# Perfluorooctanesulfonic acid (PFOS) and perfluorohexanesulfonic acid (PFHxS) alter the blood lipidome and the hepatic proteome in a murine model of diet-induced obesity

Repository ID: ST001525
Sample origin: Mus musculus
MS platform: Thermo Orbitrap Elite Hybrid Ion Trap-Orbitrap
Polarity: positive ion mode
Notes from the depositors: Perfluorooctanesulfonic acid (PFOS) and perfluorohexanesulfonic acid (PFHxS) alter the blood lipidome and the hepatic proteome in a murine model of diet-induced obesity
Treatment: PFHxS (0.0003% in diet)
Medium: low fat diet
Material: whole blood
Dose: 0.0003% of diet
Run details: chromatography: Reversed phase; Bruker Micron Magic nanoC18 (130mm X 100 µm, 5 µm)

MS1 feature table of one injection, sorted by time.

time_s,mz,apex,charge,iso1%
2806,429.572,3.8e3,-,-
2806,355.533,2.7e3,-,-
2811,908.236,1.5e4,1,83
2811,929.265,1.3e4,-,-
2811,666.462,7.8e3,-,-
2811,878.195,6.7e3,-,-
2811,987.210,5.9e3,1,97
2811,734.568,5.7e3,-,-
2811,1337.342,4.6e3,-,-
2811,688.160,4.4e3,-,-
2811,428.443,4.2e3,-,-
2811,699.057,4.1e3,-,-
2811,718.573,4.0e3,-,-
2811,440.206,3.9e3,-,-
2811,982.277,3.9e3,-,-
2811,478.997,3.6e3,-,-
2811,476.040,3.2e3,-,-
2811,807.571,2.6e3,-,-
2815,1153.279,1.6e4,-,-
2815,1059.250,1.4e4,1,82
2815,1075.304,1.3e4,-,-
2815,915.191,1.2e4,1,45
2815,716.226,1.2e4,1,69
2815,713.162,9.2e3,-,-
2815,571.185,8.5e3,-,-
2815,911.213,8.4e3,-,-
2815,1222.343,8.1e3,1,88
2815,1149.323,7.6e3,-,-
2815,587.161,7.3e3,-,-
2815,1084.379,6.7e3,-,-
2815,1082.381,5.8e3,1,95
2815,736.541,5.8e3,-,-
2815,721.200,5.6e3,-,-
2815,731.244,5.5e3,-,-
2815,765.155,5.5e3,-,-
2815,429.592,5.3e3,-,-
2815,714.108,5.2e3,-,-
2815,429.513,4.8e3,-,-
2815,1010.238,4.5e3,-,-
2815,714.090,4.4e3,-,-
2815,827.191,4.3e3,-,-
2815,428.612,4.3e3,-,-
2815,529.120,4.2e3,-,-
2815,1155.276,4.1e3,-,-
2815,1025.216,3.8e3,-,-
2815,400.005,3.7e3,-,-
2815,735.492,3.6e3,-,-
2815,509.100,3.5e3,-,-
2819,429.631,5.4e3,-,-
2823,428.571,4.4e3,-,-
2827,416.073,7.4e3,-,-
2827,428.389,6.2e3,-,-
2827,428.415,5.3e3,-,-
2827,428.694,4.6e3,-,-
2827,355.477,4.4e3,-,-
2827,428.490,3.8e3,-,-
2831,435.078,1.3e4,-,-
2831,439.203,9.9e3,-,-
2831,363.022,9.3e3,-,-
2831,428.522,6.8e3,-,-
2831,428.545,6.5e3,-,-
2831,691.135,6.0e3,-,-
2831,428.741,5.9e3,-,-
2831,429.507,5.9e3,-,-
2831,399.038,5.8e3,-,-
2831,435.086,5.5e3,-,-
2831,354.808,4.6e3,-,-
2831,429.537,4.2e3,-,-
2831,428.681,3.7e3,-,-
2836,427.922,1.4e4,-,-
2836,389.112,9.9e3,-,-
2836,523.132,9.2e3,-,-
2836,383.141,9.1e3,-,-
2836,429.441,8.9e3,-,-
2836,730.243,8.3e3,-,-
2836,429.722,7.9e3,-,-
2836,428.733,7.9e3,-,-
2836,692.141,7.6e3,-,-
2836,429.660,6.5e3,-,-
2836,726.140,6.4e3,-,-
2836,429.599,6.3e3,-,-
2836,428.513,6.2e3,-,-
2836,354.802,6.2e3,-,-
2836,429.523,6.0e3,-,-
2836,414.057,5.6e3,-,-
2836,354.692,5.6e3,-,-
2836,429.609,5.5e3,-,-
2836,429.666,5.3e3,-,-
2836,428.563,5.3e3,-,-
2836,429.564,5.2e3,-,-
2836,355.502,5.0e3,-,-
2836,429.463,4.9e3,-,-
2836,428.531,4.8e3,-,-
2836,758.274,4.8e3,-,-
2836,355.524,4.8e3,-,-
2836,355.349,4.5e3,-,-
2836,1097.234,4.5e3,-,-
2836,428.481,4.4e3,-,-
2836,1264.324,4.4e3,-,-
2836,507.066,4.3e3,-,-
2836,429.741,4.3e3,-,-
2836,553.334,4.3e3,-,-
2836,428.653,4.2e3,-,-
2836,355.396,3.5e3,-,-
2836,789.108,3.4e3,-,-
2840,355.334,6.7e3,-,-
2840,428.475,5.7e3,-,-
2840,354.740,4.1e3,-,-
2840,355.536,3.8e3,-,-
2840,355.517,2.6e3,-,-
2844,588.163,7.1e3,1,45
2844,1082.257,6.2e3,-,-
2844,634.150,5.6e3,-,-
2844,429.701,5.3e3,-,-
2844,355.385,4.4e3,-,-
2844,490.092,4.0e3,-,-
2844,354.674,3.9e3,-,-
2844,428.645,3.5e3,-,-
2848,1059.249,1.5e4,1,81
2848,914.192,1.5e4,1,63
2848,913.191,1.5e4,-,-
2848,1009.237,9.8e3,-,-
2848,912.213,8.4e3,-,-
2848,355.531,6.1e3,-,-
2848,693.151,6.0e3,-,-
2848,735.492,5.3e3,-,-
2848,990.211,5.3e3,-,-
2848,770.132,4.2e3,-,-
2848,354.613,3.7e3,-,-
2848,354.762,3.6e3,-,-
2852,615.159,1.3e4,-,-
2852,587.161,1.1e4,-,-
2852,633.091,5.7e3,-,-
2852,497.149,4.4e3,-,-
2852,735.571,4.2e3,-,-
2856,677.174,8.0e3,-,-
2856,721.201,5.7e3,-,-
2856,381.298,4.3e3,-,-
2868,419.038,4.7e3,-,-
2868,354.661,4.5e3,-,-
2868,471.135,4.5e3,-,-
2872,624.198,1.1e4,-,-
2872,652.193,8.4e3,-,-
2877,683.006,4.0e3,-,-
2877,812.614,3.6e3,-,-
2877,494.050,3.5e3,-,-
2881,385.117,5.2e3,-,-
2881,355.402,4.4e3,-,-
2881,402.021,4.3e3,-,-
2881,810.599,3.7e3,-,-
2881,355.566,3.4e3,-,-
2881,476.039,3.3e3,-,-
2885,559.148,1.3e4,-,-
2885,541.175,7.1e3,-,-
2885,509.503,6.1e3,-,-
2885,595.584,5.2e3,-,-
2885,507.066,4.1e3,-,-
2885,641.069,3.6e3,-,-
2885,759.220,3.3e3,-,-
2889,945.197,6.3e3,-,-
2889,625.199,6.0e3,-,-
2889,982.276,5.5e3,-,-
2889,567.050,3.9e3,-,-
2894,626.196,4.4e3,-,-
2897,374.102,1.1e4,-,-
2897,397.383,9.4e3,-,-
2897,485.151,4.5e3,-,-
2897,641.634,3.7e3,-,-
2897,354.665,3.2e3,-,-
2897,429.738,3.1e3,-,-
2901,852.229,9.9e3,1,85
2901,989.210,6.3e3,-,-
2905,946.198,4.9e3,-,-
2905,1010.361,4.7e3,-,-
2914,441.297,3.1e3,-,-
2922,536.966,4.3e3,-,-
2926,383.101,9.1e3,-,-
2926,367.336,8.3e3,-,-
2926,354.337,8.2e3,-,-
2926,354.806,6.4e3,-,-
2926,429.590,5.0e3,-,-
2926,429.472,3.6e3,-,-
2926,761.200,3.3e3,-,-
2930,355.333,6.0e3,-,-
2934,603.175,7.2e3,-,-
2947,988.210,1.0e4,-,-
2947,355.465,6.9e3,-,-
2947,760.200,6.8e3,-,-
2947,402.345,5.9e3,-,-
2947,752.194,5.8e3,-,-
2947,623.075,5.7e3,-,-
2947,645.203,5.7e3,-,-
2947,747.571,4.9e3,-,-
2951,569.384,1.1e4,-,-
2951,1076.303,6.9e3,-,-
2951,1224.341,5.7e3,-,-
2951,354.694,5.3e3,-,-
2951,429.745,4.8e3,-,-
2951,990.190,4.5e3,-,-
2955,649.665,1.4e4,1,40
